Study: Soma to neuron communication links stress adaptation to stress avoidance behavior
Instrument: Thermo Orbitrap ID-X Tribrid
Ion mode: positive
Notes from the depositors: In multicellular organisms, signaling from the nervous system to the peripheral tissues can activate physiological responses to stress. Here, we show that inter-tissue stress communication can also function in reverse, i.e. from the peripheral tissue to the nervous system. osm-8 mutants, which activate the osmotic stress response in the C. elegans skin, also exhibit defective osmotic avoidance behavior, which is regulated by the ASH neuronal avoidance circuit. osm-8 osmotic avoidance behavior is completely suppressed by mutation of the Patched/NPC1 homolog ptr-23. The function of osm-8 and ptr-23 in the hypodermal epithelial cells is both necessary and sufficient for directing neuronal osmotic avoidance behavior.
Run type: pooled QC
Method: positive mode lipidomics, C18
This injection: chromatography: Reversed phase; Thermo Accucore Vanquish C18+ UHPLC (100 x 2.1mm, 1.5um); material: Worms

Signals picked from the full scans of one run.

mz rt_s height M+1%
434.275 935 2.4e5 -
760.621 936 9.8e5 51
766.574 936 6.6e5 47
836.614 936 5.1e5 -
774.600 936 4.2e5 46
708.512 936 3.8e5 48
300.181 936 1.8e5 -
747.601 938 1.5e6 47
796.585 938 1.3e6 47
700.551 938 1.9e5 -
768.590 939 6.7e5 47
610.540 939 4.4e5 45
448.290 939 3.8e5 26
688.587 939 3.1e5 -
464.285 939 2.6e5 -
348.238 939 2.4e5 -
406.280 939 1.8e5 -
634.540 939 1.5e5 -
416.264 939 1.5e5 -
660.556 941 1.3e6 46
798.637 941 8.6e5 54
756.590 941 7.3e5 52
420.259 941 4.1e5 -
1147.327 941 3.0e5 93
392.264 941 2.9e5 -
432.295 941 2.8e5 -
665.512 941 2.8e5 -
352.233 941 2.7e5 -
450.306 941 1.8e5 -
402.285 941 1.6e5 -
677.511 942 1.0e6 48
700.587 942 8.1e5 47
852.647 942 7.1e5 63
750.558 942 5.2e5 49
478.389 942 4.9e5 40
744.591 942 2.6e5 50
698.572 942 1.7e5 -
492.405 942 1.5e5 -
697.365 944 7.1e5 29
764.582 944 6.3e5 53
969.711 944 5.0e5 52
792.612 944 1.5e5 63
390.212 944 1.4e5 -
752.556 946 1.2e6 44
817.679 946 4.3e5 59
831.695 946 2.4e5 -
778.574 946 1.7e5 50
452.249 946 1.5e5 -
1476.137 947 1.6e6 107
761.653 947 1.3e6 48
596.561 947 1.2e6 42
808.585 947 8.5e5 59
720.554 947 5.5e5 42
578.551 947 5.5e5 38
636.571 947 2.5e5 -
494.493 947 2.3e5 -
619.546 947 2.3e5 -
618.543 947 1.6e5 -
1492.130 949 9.7e5 87
768.551 949 5.5e5 40
826.631 949 3.4e5 56
1446.126 949 3.2e5 81
791.628 949 2.8e5 40
686.593 949 2.3e5 51
623.525 949 1.7e5 -
1488.137 949 1.6e5 -
860.684 949 1.4e5 -
903.727 949 1.4e5 50
1462.121 950 6.1e5 93
658.562 950 2.5e5 39
798.599 950 1.8e5 53
1484.143 950 1.7e5 80
833.675 950 1.6e5 -
834.670 952 3.1e5 64
1470.126 952 2.8e5 107
738.540 952 2.5e5 45
786.600 952 1.8e5 41
791.664 953 7.5e5 51
784.585 953 6.3e5 -
648.556 953 5.9e5 38
844.689 953 3.6e5 63
776.556 953 2.6e5 42
836.613 955 1.2e6 52
760.621 955 6.2e5 57
1489.204 955 3.0e5 104
628.587 956 1.4e6 50
831.706 956 9.6e5 56
610.541 958 4.5e5 -
406.304 958 2.1e5 -
773.713 958 1.7e5 -
755.650 959 4.4e5 -
852.647 959 4.1e5 54
664.587 959 3.8e5 43
641.511 959 3.6e5 46
740.640 959 2.6e5 -
742.656 961 1.4e6 47
766.574 961 8.4e5 59
796.585 961 5.6e5 50
511.508 962 1.6e6 34
764.582 962 6.2e5 53
556.566 962 4.7e5 -
598.540 962 4.6e5 42
433.477 962 4.0e5 -
533.490 962 3.2e5 -
493.498 962 3.0e5 -
792.613 962 2.8e5 -
761.653 962 1.8e5 -
603.496 962 1.5e5 -
835.690 964 1.1e6 42
684.613 964 2.7e5 -
492.280 964 1.6e5 -
490.301 964 1.5e5 -
756.707 965 9.3e5 48
712.645 965 8.1e5 53
525.561 965 4.7e5 -
770.723 965 3.3e5 51
759.637 965 2.3e5 49
776.616 967 1.4e6 49
691.584 967 1.4e6 46
831.703 967 1.0e6 43
1356.228 967 8.2e5 -
808.627 967 7.7e5 56
497.529 967 5.8e5 36
461.508 967 3.3e5 -
624.593 967 2.7e5 -
740.556 967 2.3e5 -
728.676 967 1.9e5 -
825.645 968 3.9e5 58
1142.645 968 2.3e5 104
772.666 968 2.3e5 -
803.713 968 1.5e5 -
738.540 970 3.2e5 53
800.616 970 2.9e5 -
812.653 970 2.3e5 -
1434.124 970 2.1e5 109
686.572 971 7.0e5 51
638.572 971 2.7e5 -
325.274 971 2.1e5 -
778.572 971 1.8e5 -
741.554 973 1.2e6 -
840.647 973 7.1e5 56
611.544 973 6.0e5 24
341.305 973 4.3e5 -
643.530 973 3.9e5 -
615.497 973 3.5e5 46
681.484 973 3.4e5 37
701.583 973 3.0e5 42
464.285 973 2.6e5 29
1308.035 973 2.4e5 -
363.221 973 1.5e5 -
982.257 973 1.4e5 -
368.228 973 1.4e5 -
406.244 974 4.7e5 -
784.585 974 4.0e5 48
764.556 974 1.6e5 -
672.650 976 3.6e5 -
794.567 976 2.6e5 40
676.530 976 2.4e5 -
507.550 976 1.9e5 -
700.681 976 1.7e5 -
658.562 976 1.6e5 -
760.585 977 1.6e6 47
818.671 977 1.1e6 56
408.259 977 3.6e5 23
768.590 977 2.7e5 53
758.606 977 2.0e5 -
709.515 977 1.7e5 -
610.540 979 1.5e6 -
633.616 979 7.5e5 47
704.559 979 7.2e5 -
800.653 979 4.0e5 50
966.772 979 3.6e5 -
575.503 979 2.3e5 -
857.671 979 2.0e5 -
770.606 979 1.8e5 -
662.572 980 1.7e6 46
724.489 980 1.2e6 48
766.572 980 8.3e5 48
790.632 980 5.1e5 53
1198.090 980 3.4e5 -
852.648 980 2.8e5 74
604.578 980 2.7e5 -
690.604 980 2.7e5 53
299.258 980 2.6e5 -
588.558 980 2.3e5 -
667.528 980 1.8e5 -
570.546 980 1.6e5 -
845.711 980 1.5e5 -
674.572 982 1.1e6 53
1488.173 982 1.0e6 93
810.601 982 5.0e5 47
850.629 982 2.5e5 53
886.700 982 2.4e5 63
702.602 982 1.7e5 -
1462.158 984 1.1e6 94
860.685 984 5.2e5 49
824.613 984 4.7e5 47
832.691 984 3.5e5 -
796.619 984 3.0e5 55
740.582 985 1.3e6 50
